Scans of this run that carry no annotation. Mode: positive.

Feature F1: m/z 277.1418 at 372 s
Peak m/z:
277.142 217.120 252.964 257.974 234.955 248.942 266.068 253.012 229.988 265.985 174.969 120.880 231.039 233.086
Height:
100 34 22 17 16 15 14 11 11 9 8 7 7 7

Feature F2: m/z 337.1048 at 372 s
Peak m/z:
337.109 79.058 328.936 135.119 308.904 312.924 175.036 331.223 317.908 298.908 116.987 195.058 259.093 294.921
Height:
100 12 12 10 9 9 7 7 6 6 6 6 6 6

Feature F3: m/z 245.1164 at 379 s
Peak m/z:
189.056 245.120 131.048 239.936 174.063 231.094 188.068 186.030 133.058 161.052 190.053 182.060 222.080 167.067
Height:
100 62 26 20 14 14 13 12 11 11 11 11 11 10

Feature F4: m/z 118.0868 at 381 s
Peak m/z:
118.087 117.011 117.058 116.972
Height:
100 11 7 5

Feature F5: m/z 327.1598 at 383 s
Peak m/z:
285.115 239.075 259.093 297.111 299.900 255.071 271.095 156.090 250.726 97.066 145.028 183.082 297.927 211.081
Height:
100 50 46 42 37 35 31 30 30 28 28 27 26 25

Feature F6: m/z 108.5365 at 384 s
Peak m/z:
87.003 84.016 96.010 95.012 105.016 87.053 101.877
Height:
100 73 73 56 53 47 29

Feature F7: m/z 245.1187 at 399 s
Peak m/z:
245.120 189.055 233.201 196.903 200.046 131.050 205.117 238.917 212.151 172.082 210.070 115.052 131.974 187.099
Height:
100 13 5 4 4 4 3 3 3 3 3 3 3 3

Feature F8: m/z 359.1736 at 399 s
Peak m/z:
359.174 311.062 156.040 214.165 131.004 303.083 332.950 149.012 319.896 118.032 266.074 338.916 237.066 293.357
Height:
100 11 9 8 7 7 7 6 6 6 6 6 5 5

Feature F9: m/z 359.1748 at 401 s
Peak m/z:
359.175 311.063 156.037 293.062 298.078 156.942 177.004 327.103 306.052 171.002 353.166 183.043 228.048 284.873
Height:
100 17 12 12 12 10 10 10 9 8 8 8 8 8

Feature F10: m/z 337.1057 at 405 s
Peak m/z:
337.109 335.125 251.075 310.908 149.100 259.095 335.180 105.035 276.913 256.970 317.929 330.924 254.918 260.109
Height:
100 21 15 14 11 11 10 10 10 9 9 9 8 8

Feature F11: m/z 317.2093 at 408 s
Peak m/z:
317.210 149.062 194.046 268.997 234.109 154.933 216.950 229.068 150.046 229.090 271.066 298.909 269.882 282.925
Height:
100 71 29 21 19 17 17 16 12 12 12 12 11 11

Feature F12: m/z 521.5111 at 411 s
Peak m/z:
184.074 498.497 507.490 508.011 507.519 499.002 299.836 330.974 375.058 285.120 93.076 173.096 203.026 277.143
Height:
100 26 15 11 10 9 7 7 7 6 6 6 6 6

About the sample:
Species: Citrus sinensis
Instrument: maXis 4G
Preparation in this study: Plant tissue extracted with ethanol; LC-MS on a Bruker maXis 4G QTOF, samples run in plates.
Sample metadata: strain: Hamlin; genotype: rootstock: Swingle; material: Leaf; hlb disease rating: 3
Title: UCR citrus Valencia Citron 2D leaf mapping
